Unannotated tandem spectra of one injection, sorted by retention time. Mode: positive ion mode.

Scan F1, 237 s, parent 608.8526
81.0324	19
87.0424	19
89.0586	100
133.0854	96
166.0904	32
173.0800	23
177.1108	84
180.0981	19
199.0950	48
243.1242	40
261.1350	32
265.1361	20
306.1614	20
331.1796	31
349.1836	38
393.2096	30
437.2437	26
438.2351	30
477.2272	18
525.2913	23
530.1053	20
565.2812	29

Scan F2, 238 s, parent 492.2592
89.0547	89
133.0874	91
144.0758	59
206.0728	65
336.1511	100
375.1948	75
429.1827	56
489.2340	86

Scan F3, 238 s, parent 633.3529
89.0593	59
111.0450	12
131.0692	7
133.0858	66
137.0601	8
155.0717	24
177.1101	28
199.0951	9
222.1421	7
261.1317	15
283.1771	16
305.1599	15
331.1777	8
349.1870	11
375.2029	8
376.1986	12
393.2121	14
419.2274	8
622.3441	15
630.3299	100
630.8303	40
631.3320	24

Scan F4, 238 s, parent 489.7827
89.0589	84
133.0865	100
166.0922	36
243.1317	44
354.9659	27

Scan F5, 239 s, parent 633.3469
89.0595	45
133.0855	60
155.0743	7
175.0948	6
177.1105	19
217.1046	11
243.1204	8
244.1269	7
252.1243	7
283.1756	7
305.1576	12
331.1748	12
349.1800	10
393.2090	13
419.2237	7
437.2346	13
481.2662	8
622.3458	10
630.3259	100
630.8322	59
631.3356	32
631.8426	15

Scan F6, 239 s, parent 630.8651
87.0452	20
89.0590	83
111.0425	12
133.0861	100
134.0877	11
173.0862	11
175.0932	13
177.1115	38
217.1040	15
218.1066	10
261.1338	28
283.1712	18
305.1588	27
331.1743	15
349.1894	12
393.2049	21
437.2323	21
481.2549	31
507.2663	13
525.3084	11
569.3075	16
622.3458	26

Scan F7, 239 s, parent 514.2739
86.0945	100
131.0684	67
177.1105	60
303.1333	74
323.1509	63
349.1965	76
435.2143	59
470.8871	61
481.2553	77
511.2728	68
512.2567	63

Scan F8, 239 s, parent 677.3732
89.0588	7
133.0844	9
177.1122	6
178.1149	2
199.0972	3
295.1732	3
305.1514	3
349.1822	2
437.2388	2
481.2675	2
569.3015	3
612.3234	4
629.2634	2
630.8108	3
631.2885	3
633.8189	2
666.3688	4
674.3571	18
674.8582	13
675.3526	11
677.3661	100

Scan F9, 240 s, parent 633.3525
87.0442	9
89.0589	50
111.0438	14
133.0848	100
177.1129	53
195.1205	9
199.0920	16
221.1373	11
228.1224	8
239.1504	24
243.1225	18
283.1770	17
287.1493	19
327.2000	8
331.1729	17
375.1976	12
419.2310	11
437.2404	9
481.2618	8
525.2847	8
630.3286	40
630.8263	24

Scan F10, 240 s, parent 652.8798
87.0439	22
89.0596	88
133.0856	100
134.0881	10
173.0789	13
177.1111	55
217.1102	12
243.1257	17
261.1328	13
287.1443	18
305.1602	28
327.2011	14
332.1895	10
349.1845	20
375.2043	11
393.2097	12
437.2335	20
481.2659	12
525.2875	16
569.3186	10
622.3368	11
644.8544	24

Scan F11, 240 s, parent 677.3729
87.0421	3
89.0592	18
113.0584	3
133.0868	23
177.1106	11
197.0776	3
199.0975	2
221.1362	6
239.1452	4
243.1221	5
283.1742	3
287.1488	4
331.1767	4
349.1877	3
419.2265	5
437.2353	4
659.4079	3
666.3835	4
674.3556	18
674.8557	12
675.3675	8
677.3643	100

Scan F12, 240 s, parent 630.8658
87.0430	18
89.0600	76
95.0482	9
133.0856	100
134.0875	14
137.0592	17
151.0960	9
155.0705	23
175.0967	9
177.1113	32
195.1232	19
221.1368	16
239.1480	17
243.1219	13
261.1298	8
287.1518	12
305.1565	11
327.2060	17
331.1746	18
371.2222	15
375.1973	15
419.2275	9

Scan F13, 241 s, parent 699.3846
89.0591	5
133.0851	12
177.1099	9
375.2015	3
393.2180	3
481.2624	3
525.2879	3
526.2896	2
557.8088	2
569.3115	4
633.8370	3
644.0078	6
652.3099	3
652.8049	4
663.3381	3
666.3679	3
688.8848	2
696.3680	19
696.6527	2
696.8757	9
697.3766	6
699.3773	100

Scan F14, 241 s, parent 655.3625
87.0445	14
89.0599	50
111.0426	9
113.0604	10
133.0852	100
134.0903	11
177.1117	37
221.1374	18
239.1462	17
243.1212	11
261.1292	9
283.1735	10
287.1484	19
305.1582	9
327.2010	12
331.1716	10
349.1814	12
375.2027	10
652.3435	58
652.8465	31
653.3588	17
653.8443	12

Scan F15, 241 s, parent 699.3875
89.0599	12
133.0850	18
177.1132	6
195.1177	3
221.1413	4
283.1793	4
305.1565	3
349.1804	5
393.2087	9
419.2280	4
437.2397	4
481.2616	4
569.3033	3
644.0059	7
688.3897	6
689.3847	3
696.3650	8
696.8706	24
697.3608	6
697.3970	8
697.8436	3
699.3772	100

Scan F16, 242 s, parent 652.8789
89.0597	57
131.0706	8
133.0858	100
155.0712	7
175.0935	8
177.1106	30
221.1390	16
232.1309	8
239.1486	11
243.1235	8
283.1788	7
287.1479	12
305.1574	8
327.2000	8
331.1730	8
349.1847	11
371.2189	6
375.1993	7
393.2090	7
419.2254	11
437.2394	14
644.3586	9

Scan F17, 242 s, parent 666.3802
87.0440	14
89.0585	69
131.0694	12
133.0854	100
177.1113	33
261.1300	21
269.1396	10
287.1465	18
305.1575	32
331.1762	11
349.1812	25
393.2057	28
419.2201	12
437.2365	21
437.2731	12
481.2650	28
525.2910	10
569.3202	9
622.0250	10
633.3326	10
663.3458	13
666.3762	16

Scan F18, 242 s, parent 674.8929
87.0436	13
89.0599	53
133.0847	100
137.0587	13
175.0967	12
177.1106	57
199.0973	12
221.1413	16
239.1498	14
243.1192	22
261.1295	15
283.1748	13
305.1574	20
331.1722	13
375.2043	21
393.2077	23
415.2562	19
437.2341	22
481.2628	26
525.2859	16
666.3743	51
666.8726	49

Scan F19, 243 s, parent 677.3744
87.0433	16
89.0592	64
131.0683	13
133.0851	100
177.1127	60
178.1138	11
199.0971	13
219.1198	13
221.1353	19
239.1489	20
243.1199	10
261.1279	11
283.1738	29
287.1479	19
305.1553	19
331.1737	11
437.2365	13
481.2686	13
569.3201	12
674.3561	64
674.8555	59
675.3594	27

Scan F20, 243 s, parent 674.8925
89.0593	53
99.0429	10
131.0686	9
133.0854	100
177.1114	51
178.1170	8
221.1380	12
239.1475	13
243.1234	26
261.1281	10
287.1465	13
305.1542	13
331.1754	15
349.1828	11
371.2277	13
375.2002	11
415.2516	11
437.2397	12
481.2586	14
525.2836	10
569.3110	9
666.3703	21

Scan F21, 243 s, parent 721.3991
87.0451	3
89.0596	16
131.0688	3
133.0855	20
134.0899	3
175.0988	3
177.1120	10
221.1348	4
287.1566	4
305.1643	3
331.1806	4
349.1861	4
393.2061	3
437.2447	4
464.2589	5
481.2574	6
613.3375	3
710.3997	3
718.3863	13
718.9056	8
719.3864	4
721.3887	100

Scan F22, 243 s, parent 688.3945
89.0598	59
133.0846	100
173.0795	11
175.0971	11
177.1105	31
195.1220	13
217.1046	22
221.1358	19
239.1480	15
243.1203	19
261.1324	15
287.1473	17
305.1573	24
349.1802	28
375.1931	12
393.2099	45
417.2094	12
437.2346	27
481.2631	35
525.2830	18
685.3476	18
688.3853	29

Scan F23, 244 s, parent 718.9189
87.0432	31
89.0597	46
131.0682	13
133.0851	100
155.0694	15
177.1135	76
221.1390	20
239.1463	26
261.1338	15
265.1641	16
283.1724	21
305.1535	18
327.2033	25
331.1723	13
371.2293	12
419.2231	16
437.2454	17
481.2627	13
655.3495	14
710.4061	23
710.9018	13
717.2718	19

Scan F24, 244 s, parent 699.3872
89.0593	9
133.0862	14
177.1121	5
239.1459	1
243.1226	2
261.1295	2
287.1472	2
305.1544	2
331.1711	1
349.1867	2
371.2289	1
393.2082	2
437.2371	2
481.2635	3
644.0107	1
688.3873	2
689.3893	2
696.3671	10
696.8691	10
697.3668	4
697.8665	2
699.3777	100

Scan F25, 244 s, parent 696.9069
87.0453	6
89.0586	54
113.0585	9
133.0854	100
175.0978	7
177.1115	50
219.1270	12
239.1509	8
261.1304	7
283.1782	10
287.1506	11
327.2001	11
331.1728	14
332.1769	7
349.1817	7
371.2289	12
393.2112	13
437.2323	19
481.2668	15
525.2892	12
688.3850	16
688.8983	7

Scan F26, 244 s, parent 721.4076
89.0589	51
133.0856	100
134.0914	12
175.0949	15
177.1112	76
221.1332	13
283.1786	11
331.1734	27
349.1843	16
371.2252	11
393.2114	29
437.2396	18
481.2713	20
482.2700	11
688.3804	13
710.4022	40
710.9029	15
711.4074	13
718.3802	80
718.8840	74
719.3975	44
719.8864	11

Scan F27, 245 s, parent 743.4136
87.0460	4
89.0584	11
133.0862	17
155.0710	3
177.1118	18
264.1655	3
283.1708	3
305.1525	8
331.1739	4
350.1880	3
353.2162	4
357.1874	3
376.2177	4
393.2098	6
463.2514	4
481.2510	8
732.4216	4
732.9247	4
740.3981	5
740.9012	13
741.4054	8
743.4031	100

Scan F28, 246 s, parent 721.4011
89.0591	52
131.0699	10
133.0851	90
177.1113	48
199.0957	11
243.1229	10
261.1329	14
283.1743	14
287.1482	24
331.1733	21
349.1860	17
375.1999	12
393.2122	11
437.2388	19
481.2610	12
526.2924	11
710.4046	25
710.9018	27
718.3801	100
718.8889	73
719.3825	25
719.8909	17

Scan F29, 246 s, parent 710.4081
87.0436	8
89.0596	52
133.0852	100
134.0883	8
177.1127	44
201.1074	7
217.1036	10
221.1381	7
239.1507	8
243.1212	7
261.1295	15
305.1565	22
331.1747	12
349.1867	11
371.2293	6
393.2089	21
437.2370	22
438.2364	8
481.2631	20
525.2900	17
569.3036	18
707.3724	7

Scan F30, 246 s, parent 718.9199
89.0594	50
90.0619	10
133.0861	100
134.0888	16
175.0979	12
177.1106	68
221.1367	12
243.1213	12
287.1477	13
305.1577	14
327.2055	23
328.2021	11
331.1741	15
349.1880	14
375.2024	10
437.2363	10
463.2545	10
481.2601	14
525.2788	14
551.3141	13
710.3954	21
711.3997	12

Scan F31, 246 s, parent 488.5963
89.0595	36
133.0856	16
173.0773	11
177.1109	8
261.1316	6
263.1422	8
437.2295	21
481.2614	17
486.5819	40
486.9164	24
488.5909	100

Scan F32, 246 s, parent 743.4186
87.0421	10
89.0594	38
133.0862	100
177.1123	64
199.0959	8
221.1388	11
261.1346	10
283.1757	12
305.1565	16
327.2007	9
331.1716	8
349.1799	8
393.2072	15
437.2334	8
481.2572	19
525.2927	8
732.4125	21
732.9234	14
740.3948	49
740.8926	49
741.3973	37
741.9000	9

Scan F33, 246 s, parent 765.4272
89.0591	49
133.0847	100
155.0689	24
177.1134	72
221.1399	16
239.1491	23
265.1602	25
305.1609	19
306.1552	15
327.1994	43
371.2249	20
375.2051	23
393.2097	19
463.2542	23
481.2603	22
569.3088	35
719.0648	16
754.4197	44
754.9192	16
762.4055	43
762.9112	43
763.4115	68

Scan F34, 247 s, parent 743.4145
89.0601	43
131.0707	9
133.0849	100
177.1117	44
199.0985	10
243.1224	9
287.1487	14
305.1559	16
327.1993	15
331.1714	9
349.1805	15
393.2043	8
437.2333	11
481.2729	10
525.2805	12
732.4163	28
732.9092	23
733.4162	14
740.3917	64
740.9048	47
741.4053	33
741.9035	9

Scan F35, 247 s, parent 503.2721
73.0641	3
89.0598	16
99.0393	3
111.0444	5
120.0794	3
133.0863	12
134.0867	3
217.1069	3
305.1561	9
349.1802	4
393.2075	6
437.2346	15
470.2417	6
481.2608	16
501.2617	33
501.5924	16
503.2660	100

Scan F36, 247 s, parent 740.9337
89.0592	31
131.0714	9
133.0855	100
175.0957	9
177.1118	39
221.1363	7
243.1226	13
287.1527	9
305.1546	9
327.2015	9
331.1790	13
371.2314	15
375.2023	14
393.2109	14
459.2864	12
481.2608	9
525.2891	9
569.3238	7
613.3382	8
732.4147	12
732.9135	16
733.4142	10

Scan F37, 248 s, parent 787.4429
87.0445	16
89.0599	56
131.0712	17
133.0853	100
175.0970	16
177.1095	41
221.1381	27
261.1425	17
375.1951	23
393.2139	19
415.2281	16
459.2785	21
463.2601	32
525.2874	18
576.2708	18
721.8928	25
776.4663	18
776.9432	29
784.4107	50
784.9455	33
785.4291	35
785.9089	20

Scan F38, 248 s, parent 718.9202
87.0429	7
89.0594	38
111.0424	8
131.0696	14
133.0846	100
155.0715	9
175.0944	15
177.1140	31
195.1224	19
205.1060	11
219.1207	10
221.1365	12
269.1392	6
283.1754	11
305.1612	7
327.2003	9
331.1778	12
375.1958	14
415.2547	8
419.2346	11
459.2819	8
710.4047	8

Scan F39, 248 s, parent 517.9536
89.0574	45
113.0579	12
133.0866	47
144.0771	14
166.0890	15
177.1104	36
199.0978	14
221.1137	12
229.1594	14
251.1227	12
261.1279	27
305.1568	17
321.1230	11
349.1882	25
363.1216	11
393.2142	25
394.2168	15
437.2356	44
481.2585	24
492.2448	18
515.9344	100
516.2655	52

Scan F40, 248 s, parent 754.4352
89.0598	50
111.0439	7
131.0710	9
133.0853	100
155.0689	8
177.1100	21
178.1133	7
195.1188	7
199.1001	7
232.1274	8
261.1301	16
287.1463	8
327.2002	8
349.1843	14
375.1988	9
393.2123	17
437.2336	11
481.2600	19
525.2852	10
569.3142	13
721.3901	11
751.8912	9

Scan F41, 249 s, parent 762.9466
89.0598	64
133.0850	100
134.0901	14
177.1134	39
178.1185	15
261.1314	16
283.1735	14
287.1510	14
305.1564	14
327.2013	15
371.2336	10
393.2115	9
419.2308	14
437.2369	17
463.2545	15
481.2549	18
507.2760	13
525.2888	30
569.3140	10
732.4120	10
754.4315	26
754.9230	29

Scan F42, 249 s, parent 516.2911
87.0441	20
89.0595	78
133.0856	100
136.0741	16
137.0569	17
144.0728	20
177.1125	38
217.1008	34
229.1537	29
261.1339	45
305.1557	52
349.1847	53
351.1506	18
373.0728	17
393.2079	44
394.2117	17
437.2369	95
438.2337	18
439.1517	22
481.2556	55
513.2730	23
514.2631	27

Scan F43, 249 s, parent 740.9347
87.0443	9
89.0584	53
133.0851	100
134.0898	8
155.0728	13
177.1109	47
188.1049	9
195.1219	13
219.1192	10
221.1351	9
239.1449	21
283.1790	14
287.1498	10
327.1983	14
371.2287	14
375.1983	16
415.2533	9
459.2787	14
463.2532	13
525.2948	13
569.3098	9
732.4240	12

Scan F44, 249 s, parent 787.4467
89.0598	42
111.0443	16
133.0859	100
134.0897	14
177.1118	75
239.1486	15
283.1770	26
305.1524	21
327.1964	16
349.1880	21
393.2039	20
415.2520	17
481.2544	15
569.3126	20
776.4413	33
776.9395	18
777.4304	15
784.4268	56
784.9156	60
784.9515	45
785.4407	53
785.9204	31

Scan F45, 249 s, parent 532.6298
89.0599	56
122.0604	11
133.0854	54
144.0751	12
155.0691	19
177.1116	33
221.1430	10
261.1323	22
305.1563	20
349.1788	17
350.1857	14
350.8617	9
393.2034	24
404.2008	11
426.7264	9
437.2381	33
471.7390	10
481.2633	30
482.2691	11
525.2881	15
530.6089	100
530.9434	41

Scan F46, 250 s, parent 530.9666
87.0451	22
89.0595	86
99.0422	14
111.0433	31
133.0851	100
135.1004	13
155.0689	14
155.0999	17
166.0876	28
177.1133	20
217.1049	28
305.1585	24
349.1857	15
393.2055	39
437.2359	41
438.2401	17
481.2602	48
482.2819	23
510.2908	27
511.2903	19
515.2700	16
525.2871	37

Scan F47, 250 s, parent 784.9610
87.0427	10
89.0591	43
133.0862	100
175.0963	10
177.1124	34
221.1384	30
230.1167	10
243.1221	15
263.1422	9
283.1717	13
287.1480	10
353.2109	16
375.2014	16
393.2090	11
415.2502	9
419.2338	9
507.2836	9
525.2924	9
773.9573	9
776.4536	15
776.9472	10
777.4498	12

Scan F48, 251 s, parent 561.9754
89.0585	98
90.0624	19
133.0858	100
177.1096	32
244.1051	27
279.1693	17
287.1519	21
305.1646	16
349.1831	42
393.2051	27
437.2273	29
459.2841	17
481.2594	17
482.2670	22
517.6107	17
525.2842	36
544.8038	16
545.6168	20
547.2754	17
549.2900	16
559.9589	78
560.2960	49

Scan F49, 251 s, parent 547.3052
89.0601	40
111.0427	8
113.0584	16
133.0844	34
173.0810	12
177.1113	30
182.0778	8
217.1039	10
221.1307	8
233.0790	8
239.1461	11
243.1233	19
261.1302	16
349.1889	17
393.2111	18
437.2330	52
481.2636	49
483.2859	8
525.2877	41
530.9362	8
545.2868	100
545.6188	63

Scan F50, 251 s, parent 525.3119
73.0297	6
80.0544	6
87.0446	10
89.0593	72
113.0601	11
121.0898	4
131.0698	10
133.0854	100
166.0900	5
175.0965	5
177.1107	17
201.1089	6
221.1373	5
229.1547	7
239.1502	8
243.1270	8
331.1685	6
349.1690	4
437.2364	5
448.2433	4
463.2451	5
481.2650	11

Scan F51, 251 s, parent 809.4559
89.0591	25
133.0852	50
175.0966	5
177.1169	11
221.1398	11
261.1309	8
270.1473	5
331.1688	5
375.1976	6
393.2067	5
419.2252	9
507.2777	9
613.3349	8
648.3720	5
767.5153	5
798.4805	5
798.9509	17
806.4440	10
806.9561	15
807.4544	18
807.9484	5
809.4449	100

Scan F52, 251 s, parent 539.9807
87.0429	11
89.0592	69
99.0441	8
113.0634	12
133.0858	100
155.0681	12
166.0868	9
177.1095	39
199.0937	11
217.1040	11
221.1408	9
261.1300	9
305.1541	17
349.1794	13
393.2141	13
437.2400	23
438.2403	8
481.2559	15
517.9666	7
525.2844	12
526.2833	10
527.3004	7

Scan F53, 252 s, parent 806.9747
87.0422	15
89.0594	50
133.0850	100
177.1134	47
217.1087	18
221.1402	13
265.1630	27
269.1426	22
283.1787	15
371.2317	20
375.1955	16
415.2505	13
419.2504	18
437.2368	18
439.2509	16
514.3026	17
657.3712	15
776.9545	14
788.3191	20
798.4395	18
798.9498	26
806.9676	54

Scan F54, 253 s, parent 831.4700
87.0461	6
89.0587	5
133.0850	29
175.0966	8
177.1122	10
178.1186	6
211.0915	7
221.1423	6
349.1866	9
393.2114	5
415.2569	7
437.2300	5
481.2697	11
644.0164	7
776.4311	7
820.4659	18
820.9673	12
821.4586	7
828.4404	14
828.9631	24
829.4722	19
831.4585	100

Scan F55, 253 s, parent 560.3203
87.0441	36
89.0606	62
124.0768	26
133.0851	100
134.0887	19
144.0750	22
177.1072	40
199.0939	17
209.1055	16
217.1036	30
221.1369	15
225.1160	15
265.1346	26
283.1823	15
305.1603	30
318.1867	16
349.1842	38
393.2132	47
437.2347	56
481.2632	53
525.2851	51
526.2927	18

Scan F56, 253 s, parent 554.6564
87.0435	21
89.0597	28
131.0665	10
133.0854	100
135.0693	7
137.0561	7
155.1032	8
175.0957	6
177.1122	49
221.1376	7
305.1548	19
309.1679	6
327.1992	6
331.1687	9
332.1727	6
349.1871	11
393.2075	9
437.2392	16
481.2660	19
525.2890	27
526.3002	10
551.3082	7

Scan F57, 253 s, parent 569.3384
87.0442	8
89.0602	37
95.0485	7
133.0858	100
134.0880	6
177.1098	17
195.1248	6
221.1371	11
222.1405	8
305.1540	10
331.1775	9
349.1811	14
371.2263	9
393.2140	12
415.2505	9
437.2318	10
481.2551	20
503.2990	7
514.7716	6
525.2902	21
547.2964	19
552.9462	10

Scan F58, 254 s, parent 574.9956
87.0445	28
89.0592	82
111.0443	11
133.0856	100
144.0763	12
166.0906	11
177.1120	31
188.1015	10
216.0826	13
220.1139	11
261.1322	15
349.1840	26
391.1647	12
393.2032	11
419.2259	18
437.2366	51
481.2646	32
525.2833	37
526.2911	11
565.2851	13
569.3162	38
573.3157	14

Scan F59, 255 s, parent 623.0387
331.9524	8
333.9512	4
351.9634	4
353.9566	5
393.9710	16
395.9644	5
413.9780	12
415.9734	14
455.9872	18
457.9858	6
475.9911	15
477.9893	34
478.9940	6
540.0046	89
541.0100	12
558.0181	33
559.0201	4
623.0307	100

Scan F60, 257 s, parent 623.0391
289.9410	5
291.9380	4
331.9509	6
351.9593	8
393.9688	14
413.9792	10
415.9720	9
455.9887	15
457.9883	5
475.9927	16
477.9899	34
478.9845	4
540.0071	89
541.0089	12
558.0163	27
621.0013	4
623.0312	100

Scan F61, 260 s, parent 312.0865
80.0494	8
92.0486	82
98.0454	5
99.0556	7
108.0441	81
110.0323	5
110.0596	5
124.0552	5
125.0597	9
126.0669	9
127.0488	9
139.0348	5
141.0522	13
154.0613	23
155.0666	7
156.0103	24
156.0759	100
157.0785	14
173.0575	20
218.0237	9
230.0783	7
245.1023	16

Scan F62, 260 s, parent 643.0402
89.0604	100
133.0855	86
315.1673	28
335.0603	29
345.1443	55
346.1466	35
481.2591	37
641.3221	49

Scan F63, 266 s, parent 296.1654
83.0839	8
96.0809	9
110.0577	18
124.0747	100
125.0830	49
126.0893	11
164.0737	12
166.0846	8
180.1014	19
212.1260	14
226.1434	12
271.1466	12
285.1600	49
286.1581	11

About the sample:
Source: Homo sapiens
Mass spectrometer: maXis
Preparation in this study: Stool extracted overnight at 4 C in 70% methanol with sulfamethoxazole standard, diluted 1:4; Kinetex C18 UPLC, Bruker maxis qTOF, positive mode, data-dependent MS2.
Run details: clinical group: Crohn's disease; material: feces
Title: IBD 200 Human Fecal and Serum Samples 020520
